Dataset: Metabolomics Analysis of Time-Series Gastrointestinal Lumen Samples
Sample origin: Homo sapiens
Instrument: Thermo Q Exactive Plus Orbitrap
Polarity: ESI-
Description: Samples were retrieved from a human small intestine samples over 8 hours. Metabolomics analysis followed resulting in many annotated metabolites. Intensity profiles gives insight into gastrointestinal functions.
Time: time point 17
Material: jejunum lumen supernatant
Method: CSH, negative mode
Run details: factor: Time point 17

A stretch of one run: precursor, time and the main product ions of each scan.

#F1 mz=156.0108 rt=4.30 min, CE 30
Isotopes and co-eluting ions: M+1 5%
• 156.011 ... 100
• 92.049 ... 43
• 79.979 ... 2
• 78.972 ... 4

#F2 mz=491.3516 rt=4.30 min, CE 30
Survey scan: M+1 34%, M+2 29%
• 219.061 ... 99
• 139.685 ... 84
• 106.160 ... 87
• 93.155 ... 100

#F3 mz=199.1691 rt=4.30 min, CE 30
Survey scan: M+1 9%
• 199.169 ... 100
• 116.971 ... 1

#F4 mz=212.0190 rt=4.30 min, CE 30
• 156.011 ... 22
• 148.112 ... 100
• 146.096 ... 52
• 141.000 ... 38
• 136.042 ... 23
• 134.027 ... 6
• 92.049 ... 31

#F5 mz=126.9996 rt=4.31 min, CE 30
• 124.162 ... 100
• 123.925 ... 98
• 119.068 ... 96

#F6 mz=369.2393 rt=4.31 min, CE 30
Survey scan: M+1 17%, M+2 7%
• 203.043 ... 100
• 202.406 ... 71
• 190.377 ... 77
• 156.691 ... 69
• 150.590 ... 67
• 106.024 ... 65
• 88.999 ... 70

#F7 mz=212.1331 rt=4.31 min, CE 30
• 156.011 ... 23
• 148.112 ... 100
• 146.096 ... 46
• 141.000 ... 33
• 136.042 ... 23
• 134.026 ... 5
• 92.049 ... 30

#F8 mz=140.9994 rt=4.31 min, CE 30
• 117.335 ... 85
• 101.814 ... 82
• 90.918 ... 79
• 83.098 ... 100

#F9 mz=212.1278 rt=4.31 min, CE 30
• 156.011 ... 22
• 148.112 ... 100
• 146.096 ... 49
• 141.000 ... 38
• 136.042 ... 26
• 134.026 ... 6
• 92.049 ... 34

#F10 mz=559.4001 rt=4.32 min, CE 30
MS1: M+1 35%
• 375.438 ... 8
• 311.615 ... 9
• 203.047 ... 9
• 199.170 ... 100
• 137.476 ... 8
• 105.249 ... 7
• 86.133 ... 9
• 81.228 ... 9
• 78.868 ... 7
• 70.334 ... 7

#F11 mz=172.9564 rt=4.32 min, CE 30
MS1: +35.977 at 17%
• 172.956 ... 20
• 154.946 ... 100

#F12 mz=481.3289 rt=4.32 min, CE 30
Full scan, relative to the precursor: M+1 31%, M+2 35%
• 473.008 ... 19
• 391.234 ... 100
• 304.225 ... 22
• 197.144 ... 76
• 197.122 ... 71
• 169.191 ... 19
• 150.901 ... 20
• 79.995 ... 19

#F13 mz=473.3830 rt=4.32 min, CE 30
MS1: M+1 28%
• 236.058 ... 87
• 140.046 ... 100
• 129.372 ... 97

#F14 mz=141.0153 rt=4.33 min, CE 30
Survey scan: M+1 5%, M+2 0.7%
• 141.019 ... 90
• 134.695 ... 100
• 129.870 ... 97
• 101.499 ... 95

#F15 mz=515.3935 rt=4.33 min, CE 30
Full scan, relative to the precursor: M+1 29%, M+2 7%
• 201.203 ... 100
• 178.269 ... 62
• 173.083 ... 64
• 171.726 ... 60
• 80.045 ... 55

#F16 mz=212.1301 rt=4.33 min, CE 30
• 156.011 ... 24
• 148.112 ... 100
• 146.096 ... 47
• 141.000 ... 37
• 136.042 ... 23
• 134.027 ... 6
• 92.049 ... 35

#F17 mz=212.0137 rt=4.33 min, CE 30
• 156.011 ... 23
• 148.112 ... 100
• 146.096 ... 46
• 141.000 ... 34
• 136.042 ... 21
• 134.027 ... 5
• 92.049 ... 31

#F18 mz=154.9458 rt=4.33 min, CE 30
• 154.946 ... 100
• 72.991 ... 2

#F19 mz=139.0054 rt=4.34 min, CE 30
• 139.006 ... 25
• 96.959 ... 100

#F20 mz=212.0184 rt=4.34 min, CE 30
• 156.011 ... 25
• 148.112 ... 100
• 146.096 ... 44
• 141.000 ... 32
• 136.042 ... 21
• 134.027 ... 5
• 92.049 ... 31

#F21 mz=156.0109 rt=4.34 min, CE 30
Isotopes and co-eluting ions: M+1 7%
• 156.011 ... 100
• 92.049 ... 48
• 79.980 ... 3

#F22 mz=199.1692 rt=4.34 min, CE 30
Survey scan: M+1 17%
• 199.169 ... 100
• 169.202 ... 2
• 138.069 ... 2

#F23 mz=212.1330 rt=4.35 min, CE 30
• 212.134 ... 7
• 156.011 ... 21
• 148.112 ... 100
• 146.096 ... 47
• 141.000 ... 34
• 136.042 ... 22
• 92.049 ... 29

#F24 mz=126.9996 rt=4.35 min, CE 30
• 98.624 ... 100
• 80.747 ... 98

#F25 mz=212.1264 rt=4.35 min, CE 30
• 212.123 ... 6
• 156.011 ... 25
• 148.112 ... 100
• 146.096 ... 52
• 141.000 ... 36
• 136.042 ... 23
• 134.027 ... 5
• 92.049 ... 36

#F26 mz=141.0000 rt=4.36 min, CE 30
• 110.994 ... 88
• 105.240 ... 75
• 102.128 ... 100
• 78.553 ... 81

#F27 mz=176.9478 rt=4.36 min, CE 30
• 176.948 ... 19
• 158.938 ... 8
• 156.942 ... 100
• 94.979 ... 7

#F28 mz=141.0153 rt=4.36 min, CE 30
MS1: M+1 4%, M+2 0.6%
• 141.019 ... 100
• 95.315 ... 61
• 77.404 ... 63

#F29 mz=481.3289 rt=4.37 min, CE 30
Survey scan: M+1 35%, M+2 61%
• 391.234 ... 100
• 332.017 ... 62
• 203.038 ... 73
• 176.132 ... 68
• 111.016 ... 65

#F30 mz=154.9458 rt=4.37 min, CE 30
• 154.946 ... 100
• 92.049 ... 1
• 72.991 ... 3
